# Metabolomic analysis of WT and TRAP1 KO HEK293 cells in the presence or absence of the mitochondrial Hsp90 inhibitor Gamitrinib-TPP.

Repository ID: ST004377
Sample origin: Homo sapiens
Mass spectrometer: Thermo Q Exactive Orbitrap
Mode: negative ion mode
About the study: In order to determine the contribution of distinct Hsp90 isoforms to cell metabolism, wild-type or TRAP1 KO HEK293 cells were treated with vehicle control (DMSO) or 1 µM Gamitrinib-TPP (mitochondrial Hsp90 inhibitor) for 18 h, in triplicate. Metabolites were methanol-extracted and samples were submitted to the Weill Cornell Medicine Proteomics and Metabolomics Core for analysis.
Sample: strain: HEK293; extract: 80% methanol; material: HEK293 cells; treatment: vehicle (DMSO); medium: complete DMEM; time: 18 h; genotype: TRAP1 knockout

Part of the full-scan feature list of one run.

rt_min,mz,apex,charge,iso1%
13.65,663.904,3.7e4,-,-
13.65,117.031,3.1e4,-,-
13.65,174.939,2.7e4,-,-
13.65,194.989,2.5e4,-,-
13.65,190.015,2.3e4,-,-
13.67,315.880,2.1e5,1,22
13.67,95.976,1.6e5,-,-
13.67,543.945,4.9e4,-,-
13.67,218.007,4.6e4,-,-
13.67,476.933,4.4e4,-,-
13.67,225.985,4.1e4,-,-
13.67,412.857,4.1e4,-,-
13.67,636.938,4.0e4,-,-
13.67,435.813,3.2e4,-,-
13.67,154.026,3.1e4,-,-
13.67,237.902,3.1e4,-,-
13.69,392.858,3.0e5,1,19
13.69,480.973,2.4e5,1,16
13.69,255.913,1.9e5,-,-
13.69,410.868,1.3e5,-,-
13.69,165.019,1.3e5,-,-
13.69,316.877,1.2e5,-,-
13.69,274.873,1.2e5,-,-
13.69,350.901,1.1e5,-,-
13.69,256.918,8.6e4,-,-
13.69,454.813,7.8e4,-,-
13.69,549.953,7.7e4,-,-
13.69,436.803,4.6e4,-,-
13.69,352.850,4.5e4,-,-
13.69,139.999,3.2e4,-,-
13.69,254.900,2.8e4,-,-
13.69,140.047,2.8e4,-,-
13.69,356.836,2.7e4,-,-
13.69,297.153,2.6e4,-,-
13.69,244.986,2.5e4,-,-
13.71,332.891,2.8e5,1,12
13.71,325.185,7.7e4,-,-
13.71,174.955,7.4e4,-,-
13.71,470.835,7.2e4,-,-
13.71,452.824,6.4e4,-,-
13.71,669.918,4.9e4,-,-
13.71,357.071,4.0e4,-,-
13.71,339.200,3.9e4,-,-
13.71,198.992,3.1e4,-,-
13.71,488.845,3.0e4,-,-
13.71,159.103,2.9e4,-,-
13.71,275.872,2.5e4,-,-
13.71,95.980,2.5e4,-,-
13.73,500.973,1.3e5,-,-
13.73,542.929,8.9e4,-,-
13.75,358.887,8.7e4,-,-
13.75,278.921,7.9e4,-,-
13.75,308.979,6.2e4,-,-
13.75,558.952,6.2e4,-,-
13.77,272.924,2.2e5,-,-
13.77,296.870,2.0e5,-,-
13.77,275.089,1.5e5,-,-
13.77,256.910,1.3e5,-,-
13.77,434.814,1.3e5,-,-
13.77,280.910,7.7e4,-,-
13.77,338.888,5.4e4,-,-
13.77,296.959,4.2e4,-,-
13.77,450.837,3.9e4,-,-
13.77,199.947,3.2e4,-,-
13.77,522.954,2.8e4,-,-
13.80,742.079,8.9e4,1,25
13.80,311.169,7.6e4,-,-
13.80,468.846,4.6e4,-,-
13.80,155.009,3.4e4,-,-
13.80,516.813,3.2e4,-,-
13.80,82.030,2.7e4,-,-
13.80,418.891,2.3e4,-,-
13.82,273.013,2.0e5,-,-
13.82,139.938,6.3e4,-,-
13.82,424.978,4.1e4,-,-
13.82,127.077,3.8e4,-,-
13.82,175.044,3.6e4,-,-
13.82,277.924,2.4e4,-,-
13.84,136.965,7.2e4,-,-
13.84,410.957,3.9e4,-,-
13.84,154.982,3.5e4,-,-
13.84,164.952,3.3e4,-,-
13.86,236.911,1.0e5,-,-
13.86,162.956,8.7e4,-,-
13.86,356.899,7.8e4,-,-
13.86,254.928,7.4e4,-,-
13.86,158.010,6.4e4,-,-
13.86,272.020,5.4e4,-,-
13.86,358.870,4.2e4,-,-
13.86,478.829,3.6e4,-,-
13.86,351.080,3.6e4,-,-
13.86,426.979,3.0e4,-,-
13.86,416.865,2.6e4,-,-
13.88,332.980,2.8e5,-,-
13.88,282.957,7.3e4,-,-
13.88,176.020,6.4e4,-,-
13.88,176.033,3.8e4,-,-
13.88,265.148,3.8e4,-,-
13.88,476.821,3.5e4,-,-
13.88,104.035,3.4e4,-,-
13.88,184.938,3.3e4,-,-
13.91,408.879,2.3e5,1,23
13.91,294.881,1.1e5,-,-
13.91,372.858,8.7e4,-,-
13.91,486.857,6.7e4,-,-
13.91,294.906,5.6e4,-,-
13.91,136.949,3.8e4,-,-
13.91,380.869,3.7e4,-,-
13.91,156.925,2.9e4,-,-
13.91,141.013,2.6e4,-,-
13.93,390.869,2.3e5,1,21
13.93,426.890,2.1e5,1,24
13.93,176.944,1.9e5,-,-
13.93,235.914,1.4e5,1,19
13.93,269.942,1.1e5,-,-
13.93,176.951,9.1e4,-,-
13.93,96.973,5.5e4,-,-
13.93,504.868,5.5e4,-,-
13.93,429.944,4.8e4,-,-
13.93,91.030,4.1e4,-,-
13.93,205.072,3.7e4,-,-
13.93,202.943,3.2e4,-,-
13.95,175.947,3.1e5,-,-
13.95,307.151,5.7e4,-,-
13.95,347.919,3.5e4,-,-
13.95,334.928,2.4e4,-,-
13.97,253.924,2.9e5,-,-
13.97,369.977,1.4e5,-,-
13.97,260.910,6.2e4,-,-
13.97,261.073,5.0e4,-,-
13.97,307.080,3.9e4,-,-
13.97,136.008,2.7e4,-,-
13.99,254.921,1.9e5,-,-
13.99,313.891,1.6e5,-,-
13.99,349.978,1.0e5,-,-
13.99,427.955,4.0e4,-,-
14.01,332.899,8.7e4,-,-
14.01,202.072,4.4e4,-,-
14.01,228.052,4.0e4,-,-
14.01,173.046,3.6e4,-,-
14.01,164.036,3.4e4,-,-
14.01,293.982,3.3e4,-,-
14.01,314.965,3.2e4,-,-
14.04,338.067,2.9e5,1,11
14.04,270.935,1.6e5,-,-
14.04,184.975,5.0e4,-,-
14.04,96.966,4.5e4,-,-
14.04,203.056,4.1e4,-,-
14.04,410.879,3.3e4,-,-
14.04,152.047,2.8e4,-,-
14.04,154.997,2.4e4,-,-
14.06,190.036,1.4e5,-,-
14.06,586.062,3.6e4,-,-
14.06,754.101,2.5e4,-,-
14.06,140.994,2.4e4,-,-
14.08,190.018,1.5e5,-,-
14.08,263.963,5.6e4,-,-
14.08,195.992,5.0e4,-,-
14.08,775.082,4.7e4,-,-
14.08,259.013,3.1e4,-,-
14.08,457.993,3.0e4,-,-
14.08,496.896,2.8e4,-,-
14.08,95.980,2.7e4,-,-
14.10,306.067,2.8e5,2,34
14.10,709.132,2.5e5,1,28
14.10,655.115,1.3e5,1,31
14.10,206.031,5.7e4,-,-
14.10,851.081,3.5e4,-,-
14.10,98.044,2.9e4,-,-
14.10,182.046,2.8e4,-,-
14.12,731.114,1.7e5,1,31
14.12,753.100,8.7e4,-,-
14.12,184.993,5.5e4,-,-
14.12,649.107,5.2e4,-,-
14.12,244.002,3.7e4,-,-
14.12,184.997,3.3e4,-,-
14.12,194.989,3.3e4,-,-
14.12,154.026,2.9e4,-,-
14.14,317.099,6.7e4,-,-
14.14,829.095,5.6e4,-,-
14.14,232.953,3.7e4,-,-
14.14,302.011,3.6e4,-,-
14.14,325.072,3.2e4,-,-
14.14,169.026,2.9e4,-,-
14.16,282.964,2.6e5,-,-
14.16,287.963,1.6e5,-,-
14.16,342.929,9.8e4,-,-
14.16,306.908,6.9e4,-,-
14.16,677.100,5.5e4,-,-
14.16,91.030,4.0e4,-,-
14.16,118.999,4.0e4,-,-
14.16,443.918,3.6e4,-,-
14.16,289.960,3.4e4,-,-
14.16,124.052,2.3e4,-,-
14.19,324.919,1.6e5,-,-
14.19,154.975,1.2e5,-,-
14.19,365.941,1.1e5,-,-
14.19,436.929,7.5e4,-,-
14.19,304.920,6.5e4,-,-
14.19,402.896,5.8e4,-,-
14.19,227.941,4.8e4,-,-
14.19,261.008,3.7e4,-,-
14.19,155.035,2.7e4,-,-
14.19,400.907,2.6e4,-,-
14.21,370.979,1.5e5,-,-
14.21,418.918,1.5e5,1,18
14.21,444.915,1.2e5,-,-
14.21,358.952,9.4e4,-,-
14.21,304.945,8.6e4,-,-
14.21,149.009,4.9e4,-,-
14.21,522.892,2.4e4,-,-
14.23,326.927,8.4e4,-,-
14.23,626.132,3.9e4,-,-
14.23,538.110,3.9e4,-,-
14.23,322.930,3.7e4,-,-
14.23,384.886,3.2e4,-,-
14.25,236.024,2.9e5,-,-
14.25,206.968,1.5e5,-,-
14.25,332.022,4.4e4,-,-
14.25,234.976,2.9e4,-,-
14.27,246.981,3.9e4,-,-
14.27,158.989,3.2e4,-,-
14.27,199.947,2.5e4,-,-
14.30,219.563,1.3e5,-,-
14.30,209.030,3.6e4,-,-
14.30,513.022,3.5e4,-,-
14.30,183.103,2.6e4,-,-
14.30,164.957,2.4e4,-,-
14.32,200.955,4.2e4,-,-
14.32,358.870,3.9e4,-,-
14.32,385.065,3.8e4,-,-
14.32,303.060,3.1e4,-,-
14.32,165.041,3.1e4,-,-
14.32,195.008,3.0e4,-,-
14.32,459.066,2.8e4,-,-
14.32,557.018,2.8e4,-,-
14.32,119.039,2.7e4,-,-
14.32,525.100,2.5e4,-,-
14.32,342.979,2.3e4,-,-
14.34,276.896,1.1e5,-,-
14.34,400.067,9.2e4,-,-
14.34,303.102,8.9e4,-,-
14.34,539.005,7.5e4,-,-
14.34,588.078,6.5e4,-,-
14.34,465.983,4.1e4,-,-
14.34,97.030,3.2e4,-,-
14.34,216.013,3.0e4,-,-
14.34,184.938,2.9e4,-,-
14.36,275.089,3.0e5,1,10
14.36,325.066,2.4e5,1,14
14.36,298.932,1.9e5,-,-
14.36,135.045,1.2e5,-,-
14.36,423.043,1.1e5,-,-
14.36,162.956,8.2e4,-,-
14.36,238.911,5.2e4,-,-
14.36,75.773,5.1e4,-,-
14.36,502.984,5.1e4,-,-
14.36,521.020,4.5e4,-,-
14.36,380.935,4.4e4,-,-
14.36,467.007,4.3e4,-,-
14.36,480.829,4.1e4,-,-
14.36,142.026,4.0e4,-,-
14.36,334.928,3.4e4,-,-
14.36,380.869,3.3e4,-,-
14.36,429.052,3.1e4,-,-
14.36,347.048,3.1e4,-,-
14.38,396.855,7.0e4,-,-
14.38,479.038,5.2e4,-,-
14.38,320.914,4.5e4,-,-
14.38,381.061,4.1e4,-,-
14.38,305.024,3.4e4,-,-
14.38,167.046,3.0e4,-,-
14.38,156.925,3.0e4,-,-
14.40,364.961,4.3e4,-,-
14.40,164.952,3.7e4,-,-
14.40,543.002,3.3e4,-,-
14.40,273.884,2.9e4,-,-
14.40,478.829,2.8e4,-,-
14.40,207.051,2.6e4,-,-
14.43,370.869,3.1e4,-,-
14.43,248.974,2.7e4,-,-
14.45,208.935,2.5e5,-,-
14.45,272.884,1.4e5,-,-
14.45,232.925,1.2e5,-,-
14.45,195.906,1.0e5,-,-
14.45,210.932,9.8e4,-,-
14.45,292.946,3.4e4,-,-
14.45,286.912,3.4e4,-,-
14.45,110.940,3.3e4,-,-
14.45,192.912,3.2e4,-,-
14.45,347.919,2.7e4,-,-
14.45,104.035,2.5e4,-,-
14.45,372.884,2.3e4,-,-
14.47,278.932,4.0e4,-,-
14.47,155.009,3.3e4,-,-
14.47,141.023,3.3e4,-,-
14.47,276.950,3.2e4,-,-
14.47,111.031,2.5e4,-,-
14.49,282.958,1.1e5,-,-
14.49,316.888,3.7e4,-,-
14.49,136.008,3.3e4,-,-
14.49,271.057,2.7e4,-,-
14.49,243.063,2.5e4,-,-
14.49,95.980,2.4e4,-,-
14.51,289.068,1.2e5,-,-
14.51,283.055,4.3e4,-,-
14.51,335.902,2.5e4,-,-
14.54,205.036,2.3e5,-,-
14.54,229.047,2.3e5,-,-
14.54,262.954,1.3e5,-,-
14.54,340.931,4.8e4,-,-
14.54,170.977,3.8e4,-,-
14.56,400.907,7.3e4,-,-
14.56,96.956,3.8e4,-,-
14.56,359.040,2.9e4,-,-
14.58,228.921,6.1e4,-,-
14.58,610.119,3.6e4,-,-
14.58,260.883,3.6e4,-,-
14.58,316.878,3.5e4,-,-
14.60,156.936,1.1e5,-,-
14.60,287.954,6.2e4,-,-
14.60,366.927,5.9e4,-,-
14.60,264.952,5.8e4,-,-
14.60,323.929,4.6e4,-,-
14.60,91.029,3.7e4,-,-
14.60,320.904,3.6e4,-,-
14.60,289.950,3.3e4,-,-
14.60,298.922,3.0e4,-,-
14.60,387.036,2.8e4,-,-
14.60,352.968,2.4e4,-,-
14.62,288.950,2.0e5,-,-
14.62,358.860,6.4e4,-,-
14.62,345.025,4.6e4,-,-
14.62,210.973,4.2e4,-,-
14.62,76.970,2.5e4,-,-
14.65,324.919,1.6e5,-,-
14.65,314.896,7.0e4,-,-
14.65,186.965,6.3e4,-,-
14.65,138.980,4.9e4,-,-
14.65,91.030,3.3e4,-,-
14.65,306.909,3.3e4,-,-
14.65,376.914,3.1e4,-,-
14.65,402.896,2.8e4,-,-
14.65,218.915,2.5e4,-,-
14.65,294.897,2.4e4,-,-
14.67,175.937,1.7e5,-,-
14.67,148.965,1.1e5,-,-
14.67,324.910,1.0e5,-,-
14.67,394.925,8.7e4,-,-
14.67,336.878,8.5e4,-,-
14.67,245.952,7.4e4,-,-
14.67,342.920,6.3e4,-,-
14.67,158.010,5.1e4,-,-
14.67,384.886,5.0e4,-,-
14.67,272.930,4.4e4,-,-
14.67,260.874,4.3e4,-,-
14.67,256.971,3.9e4,-,-
14.67,188.957,3.5e4,-,-
14.67,266.901,2.7e4,-,-
14.67,246.932,2.5e4,-,-
14.67,102.031,2.4e4,-,-
14.67,154.919,2.4e4,-,-
14.69,238.901,1.7e5,-,-
14.69,535.085,1.1e5,2,60
14.69,118.942,7.3e4,-,-
14.69,96.988,3.2e4,-,-
14.69,119.039,2.8e4,-,-
14.69,286.925,2.7e4,-,-
14.69,178.922,2.5e4,-,-
14.71,272.915,3.2e5,-,-
14.71,178.963,1.9e5,-,-
14.71,200.945,1.5e5,-,-
14.71,195.927,1.1e5,-,-
14.71,336.869,6.6e4,-,-
14.71,238.892,6.5e4,-,-
14.71,232.884,4.9e4,-,-
14.71,217.948,4.3e4,-,-
14.71,190.015,2.8e4,-,-
14.71,306.899,2.4e4,-,-
14.73,254.904,3.0e5,-,-
14.73,442.018,2.2e5,1,14
14.73,218.945,1.4e5,-,-
14.73,196.932,1.3e5,-,-
14.73,176.917,5.4e4,-,-
14.73,218.905,5.2e4,-,-
14.73,565.957,3.6e4,-,-
14.73,113.061,3.5e4,-,-
14.73,264.928,2.9e4,-,-
14.73,232.893,2.6e4,-,-
14.73,220.887,2.6e4,-,-
14.76,251.962,3.1e5,2,23
14.76,282.953,1.4e5,-,-
14.76,97.960,8.5e4,-,-
14.76,135.032,5.1e4,-,-
14.76,289.961,4.4e4,-,-
14.76,254.895,4.1e4,-,-
14.78,281.973,2.7e5,-,-
14.78,386.096,2.0e5,2,34
14.78,176.933,1.1e5,-,-
14.78,350.891,9.5e4,-,-
